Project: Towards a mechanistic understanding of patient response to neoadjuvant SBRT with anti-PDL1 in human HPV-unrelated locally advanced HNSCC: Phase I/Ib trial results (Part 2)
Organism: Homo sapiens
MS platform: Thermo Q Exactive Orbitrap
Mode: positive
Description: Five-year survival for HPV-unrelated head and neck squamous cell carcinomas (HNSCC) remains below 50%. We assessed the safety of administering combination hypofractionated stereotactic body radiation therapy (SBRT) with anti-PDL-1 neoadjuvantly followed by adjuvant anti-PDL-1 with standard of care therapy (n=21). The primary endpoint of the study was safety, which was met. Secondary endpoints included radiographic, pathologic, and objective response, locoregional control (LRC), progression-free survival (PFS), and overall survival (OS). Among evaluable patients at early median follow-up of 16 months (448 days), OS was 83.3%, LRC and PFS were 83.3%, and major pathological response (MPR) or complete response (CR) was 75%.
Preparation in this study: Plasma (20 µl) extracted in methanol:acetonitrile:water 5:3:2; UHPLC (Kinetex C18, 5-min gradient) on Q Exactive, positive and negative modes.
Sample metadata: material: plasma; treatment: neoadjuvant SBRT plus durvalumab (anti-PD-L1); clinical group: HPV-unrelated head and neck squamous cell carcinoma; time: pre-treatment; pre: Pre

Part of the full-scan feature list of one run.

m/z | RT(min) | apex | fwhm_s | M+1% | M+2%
144.837 | 1.94 | 3.2e4 | 2 | - | -
114.516 | 1.94 | 3.2e4 | 4 | - | -
83.038 | 1.94 | 3.0e4 | 6 | - | -
83.123 | 1.94 | 2.8e4 | 7 | - | -
145.040 | 1.94 | 2.2e4 | 3 | - | -
787.603 | 1.94 | 4.0e5 | 9 | - | -
158.998 | 1.94 | 3.1e5 | 6 | - | -
731.605 | 1.94 | 2.1e5 | 6 | - | -
343.285 | 1.94 | 1.5e5 | 4 | 35 | -
290.139 | 1.94 | 1.4e5 | 3 | 35 | -
289.641 | 1.94 | 1.3e5 | 3 | - | -
298.273 | 1.94 | 1.1e5 | 1 | - | -
358.294 | 1.94 | 1.0e5 | 1 | - | -
450.321 | 1.94 | 8.3e4 | 2 | - | -
214.253 | 1.94 | 8.0e4 | 2 | - | -
131.962 | 1.94 | 7.7e4 | 5 | - | -
759.635 | 1.94 | 7.0e4 | 7 | - | -
756.553 | 1.94 | 6.6e4 | 6 | - | -
294.242 | 1.94 | 6.2e4 | 3 | - | -
113.518 | 1.94 | 5.8e4 | 11 | - | -
144.942 | 1.94 | 5.3e4 | 3 | - | -
145.024 | 1.94 | 4.9e4 | 2 | - | -
139.111 | 1.94 | 2.6e4 | 3 | - | -
312.252 | 1.94 | 2.5e4 | 2 | - | -
239.117 | 1.95 | 4.1e5 | 2 | 13 | -
330.245 | 1.95 | 1.1e5 | 1 | - | -
310.154 | 1.95 | 8.7e4 | 3 | - | -
394.295 | 1.95 | 7.8e4 | 2 | - | -
269.258 | 1.96 | 3.3e5 | 2 | 25 | -
86.096 | 1.96 | 2.8e4 | 3 | - | -
382.271 | 1.96 | 2.1e4 | 3 | - | -
228.268 | 1.96 | 2.0e4 | 3 | - | -
133.033 | 1.96 | 2.0e4 | 3 | - | -
118.527 | 1.96 | 1.6e4 | 3 | - | -
788.612 | 1.97 | 1.9e5 | 8 | - | -
732.553 | 1.97 | 1.3e5 | 7 | - | -
302.305 | 1.97 | 1.2e5 | 1 | - | -
780.551 | 1.97 | 9.9e4 | 14 | - | -
396.310 | 1.97 | 9.7e4 | 1 | - | -
766.573 | 1.97 | 6.9e4 | 5 | - | -
757.621 | 1.97 | 6.3e4 | 7 | - | -
813.618 | 1.97 | 6.2e4 | 7 | - | -
768.588 | 1.97 | 5.1e4 | 8 | - | -
123.964 | 1.97 | 4.6e4 | 7 | - | -
585.270 | 1.97 | 3.9e4 | 1 | - | -
446.237 | 1.97 | 3.6e4 | 2 | - | -
768.553 | 1.97 | 3.2e4 | 5 | - | -
676.546 | 1.97 | 2.8e4 | 3 | - | -
540.366 | 1.97 | 2.3e4 | 3 | - | -
308.221 | 1.97 | 1.6e4 | 3 | - | -
783.572 | 1.97 | 1.6e5 | 10 | - | -
524.369 | 1.97 | 1.5e5 | 2 | - | -
808.584 | 1.97 | 1.5e5 | 9 | - | -
811.603 | 1.97 | 1.1e5 | 9 | - | -
329.315 | 1.97 | 8.5e4 | 1 | - | -
85.067 | 1.97 | 5.8e4 | 2 | - | -
240.232 | 1.97 | 5.4e4 | 2 | - | -
799.668 | 1.97 | 4.9e4 | 6 | - | -
724.526 | 1.97 | 4.7e4 | 6 | 46 | -
794.604 | 1.97 | 4.4e4 | 6 | - | -
227.200 | 1.97 | 4.2e4 | 2 | - | -
558.260 | 1.97 | 4.0e4 | 4 | - | -
466.328 | 1.97 | 3.6e4 | 2 | - | -
151.111 | 1.97 | 3.6e4 | 3 | - | -
270.315 | 1.97 | 2.9e4 | 2 | - | -
746.604 | 1.97 | 2.3e4 | 3 | - | -
197.153 | 1.97 | 2.3e4 | 2 | - | -
158.154 | 1.97 | 2.0e4 | 3 | - | -
144.925 | 1.97 | 1.9e4 | 4 | - | -
277.200 | 1.97 | 1.5e4 | 3 | - | -
223.096 | 1.98 | 2.0e5 | 2 | - | -
181.086 | 1.98 | 1.7e5 | 2 | - | -
510.355 | 1.98 | 5.7e4 | 2 | 24 | -
524.248 | 1.98 | 3.6e4 | 1 | - | -
757.557 | 1.98 | 3.0e4 | 6 | - | -
796.583 | 1.98 | 2.4e4 | 3 | - | -
268.263 | 1.98 | 2.3e4 | 3 | - | -
145.034 | 1.98 | 2.2e4 | 2 | - | -
706.537 | 1.98 | 1.8e4 | 7 | - | -
504.345 | 1.98 | 1.5e4 | 4 | - | -
483.326 | 1.98 | 1.2e4 | 2 | - | -
300.289 | 1.98 | 3.2e5 | 1 | 23 | -
214.180 | 1.98 | 1.2e5 | 2 | - | -
422.325 | 1.98 | 1.1e5 | 1 | - | -
282.278 | 1.98 | 1.1e5 | 1 | - | -
690.562 | 1.98 | 4.2e4 | 9 | - | -
166.086 | 1.98 | 3.1e4 | 2 | - | -
133.101 | 1.98 | 3.0e4 | 2 | - | -
407.747 | 1.98 | 2.9e4 | 3 | - | -
375.248 | 1.98 | 2.2e4 | 1 | - | -
372.310 | 1.99 | 2.9e5 | 2 | - | -
480.344 | 1.99 | 1.8e5 | 3 | 23 | -
292.226 | 1.99 | 1.3e5 | 2 | 24 | -
296.258 | 1.99 | 6.1e4 | 3 | - | -
332.261 | 1.99 | 5.4e4 | 1 | - | -
352.290 | 1.99 | 4.3e4 | 7 | - | -
209.153 | 1.99 | 4.3e4 | 2 | - | -
310.237 | 1.99 | 3.5e4 | 4 | - | -
332.279 | 1.99 | 2.0e4 | 3 | - | -
197.164 | 1.99 | 1.4e4 | 3 | - | -
